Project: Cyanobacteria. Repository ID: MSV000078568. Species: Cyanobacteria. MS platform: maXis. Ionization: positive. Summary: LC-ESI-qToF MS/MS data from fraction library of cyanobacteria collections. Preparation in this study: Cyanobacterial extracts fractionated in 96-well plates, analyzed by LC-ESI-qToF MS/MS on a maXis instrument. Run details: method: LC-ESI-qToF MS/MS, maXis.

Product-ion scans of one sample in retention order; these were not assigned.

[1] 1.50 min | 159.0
m/e = 90.5 98.0 99.0 99.5 107.0 108.5 116.0 117.0 129.5 137.0 138.5 146.0 146.5 147.0
int = 32 50 18 24 93 28 100 13 15 38 18 64 14 21

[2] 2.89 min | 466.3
m/e = 141.8 237.2 320.2 337.2 338.3 374.2 390.1 412.3 413.3 430.3 431.3 448.3 462.9 466.3
int = 10 11 17 27 18 11 11 100 32 57 20 25 11 15

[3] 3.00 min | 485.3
m/e = 352.6 355.3 365.0 411.0 412.3 413.3 424.2 430.3 458.1 466.3 470.3 471.3 476.3 485.3
int = 44 41 38 44 70 100 40 48 47 63 65 48 53 68

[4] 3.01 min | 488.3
m/e = 96.0 156.1 263.3 279.1 310.0 366.9 403.2 413.3 414.3 435.3 470.3 476.8 488.0 488.3
int = 3 3 3 3 3 3 3 9 3 3 5 3 3 100

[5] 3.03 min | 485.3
m/e = 113.2 175.8 217.1 355.0 389.0 412.3 413.3 439.8 442.5 445.1 448.3 448.4 466.3 485.3
int = 26 28 29 26 25 39 100 28 28 33 26 26 35 26

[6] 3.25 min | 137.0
m/e = 90.5 98.0 99.5 100.0 106.0 107.0 107.5 108.5 116.0 117.0 125.0 125.5 127.5 132.5
int = 16 44 22 8 8 58 8 22 100 9 26 8 8 9

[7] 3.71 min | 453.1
m/e = 165.0 285.9 299.2 314.1 334.0 343.2 363.5 396.9 403.9 406.0 410.1 412.0 451.2 453.2
int = 4 4 3 4 3 3 3 3 4 3 3 3 3 100

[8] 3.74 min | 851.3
m/e = 162.4 220.9 245.1 261.5 425.2 437.2 438.2 439.2 582.2 680.8 697.3 727.9 752.7 786.1
int = 11 9 12 10 11 100 26 25 12 13 10 10 12 10

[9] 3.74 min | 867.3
m/e = 334.9 340.3 357.2 419.2 453.2 453.2 454.2 455.2 456.2 456.9 606.2 635.8 799.7 825.4
int = 7 6 6 6 100 6 20 12 6 5 5 5 6 6

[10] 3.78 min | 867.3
m/e = 227.8 257.1 437.2 453.2 454.2 455.1 455.2 456.2
int = 2 2 2 100 29 2 15 3

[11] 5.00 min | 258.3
m/e = 88.0 132.3 149.1 154.1 156.2 163.1 180.0 211.1 211.2 211.6 235.9 242.0 256.3 258.3
int = 15 13 14 10 14 11 11 12 12 10 10 12 15 100

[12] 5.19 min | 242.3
m/e = 56.2 91.0 163.0 172.1 178.5 189.0 197.0 199.0 201.9 221.1 227.1 233.2 239.1 242.3
int = 9 7 21 8 9 10 7 7 7 14 7 7 7 100

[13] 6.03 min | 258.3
m/e = 88.3 103.1 108.6 151.1 183.1 204.8 207.1 238.9 243.1 243.6 256.2 256.3 258.0 258.3
int = 6 6 5 5 6 7 6 5 6 5 6 57 6 100

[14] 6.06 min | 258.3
m/e = 86.6 92.5 99.1 101.9 105.9 143.1 153.0 159.3 181.0 182.6 196.9 250.1 256.3 258.3
int = 9 6 8 8 8 8 6 12 6 8 7 7 42 100

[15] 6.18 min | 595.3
m/e = 115.6 171.1 186.1 200.1 225.0 228.1 259.1 314.2 331.9 347.2 458.2 551.7 595.4 595.5
int = 7 8 6 7 7 6 7 6 6 6 6 6 100 10

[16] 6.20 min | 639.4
m/e = 156.1 227.0 240.1 257.1 269.0 306.1 313.2 326.1 371.2 419.2 559.3 604.3 636.5 639.4
int = 2 2 2 2 2 2 2 2 2 3 2 2 2 100

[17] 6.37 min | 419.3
m/e = 150.1 205.4 227.0 227.4 259.0 293.1 301.9 323.9 352.7 373.5 393.2 409.4 419.2 419.3
int = 2 2 2 2 2 3 2 2 2 2 2 2 12 100

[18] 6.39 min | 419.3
m/e = 123.1 127.0 132.5 230.2 277.0 282.9 285.1 322.9 361.2 388.1 391.7 405.0 419.2 419.3
int = 4 4 4 4 5 4 6 5 4 4 4 4 35 100

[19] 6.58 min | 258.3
m/e = 60.7 119.1 160.1 163.0 175.1 189.0 189.2 222.2 227.1 236.1 245.0 256.2 256.3 258.3
int = 5 5 5 5 5 5 11 5 6 5 5 5 12 100

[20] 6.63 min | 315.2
m/e = 92.5 166.0 174.1 181.1 220.9 256.4 268.1 277.3 282.2 310.6 313.2 313.2 315.2 315.2
int = 4 4 4 4 5 4 5 5 5 4 4 14 5 100

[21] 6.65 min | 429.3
m/e = 90.6 134.0 136.0 188.0 227.0 241.0 290.9 303.9 315.2 385.2 386.2 397.9 427.3 429.3
int = 6 8 9 8 8 8 6 7 16 6 6 7 7 100

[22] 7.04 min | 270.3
m/e = 141.0 141.0 145.1 152.2 166.0 187.2 188.1 194.6 199.1 233.2 255.2 266.7 268.2 270.3
int = 7 8 7 8 9 8 9 8 7 7 7 7 7 100

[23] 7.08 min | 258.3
m/e = 62.2 100.2 110.1 135.9 163.1 189.0 189.2 198.0 206.1 209.9 221.0 256.2 256.3 258.3
int = 7 6 6 5 7 6 10 5 7 6 6 9 16 100

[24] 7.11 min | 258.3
m/e = 46.1 125.0 189.0 193.1 200.0 200.1 231.5 236.9 240.3 256.2 256.3 256.3 258.2 258.3
int = 6 6 7 6 7 6 6 6 7 6 6 9 10 100

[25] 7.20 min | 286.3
m/e = 85.9 95.9 127.1 159.0 161.1 220.9 251.6 254.3 264.6 284.3 284.3 286.1 286.2 286.3
int = 3 3 2 2 2 3 2 3 2 3 11 2 3 100

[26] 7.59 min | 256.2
m/e = 66.3 106.1 135.1 145.1 153.7 154.2 159.1 171.6 213.9 217.6 223.2 254.2 256.1 256.3
int = 3 3 3 3 3 3 3 3 3 3 3 3 3 100

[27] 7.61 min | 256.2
m/e = 47.3 72.1 123.7 129.0 135.1 144.6 150.7 161.1 176.1 214.0 221.6 234.5 236.1 256.3
int = 4 7 5 5 4 4 4 7 4 5 5 4 5 100

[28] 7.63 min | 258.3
m/e = 55.9 72.9 123.1 134.1 154.1 160.1 186.2 198.6 241.3 254.5 256.2 256.3 258.2 258.3
int = 8 9 8 8 9 9 9 10 14 8 8 31 8 100

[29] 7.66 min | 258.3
m/e = 58.2 130.1 163.1 163.5 201.2 205.1 214.9 215.0 217.1 236.9 256.3 256.3 258.2 258.3
int = 7 6 7 8 7 7 6 10 7 8 49 10 10 100

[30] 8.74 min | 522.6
m/e = 95.0 186.9 252.9 270.3 277.1 320.9 328.8 385.2 490.3 498.1 517.3 520.8 522.6 522.7
int = 3 3 3 3 3 6 3 4 3 3 4 3 100 4
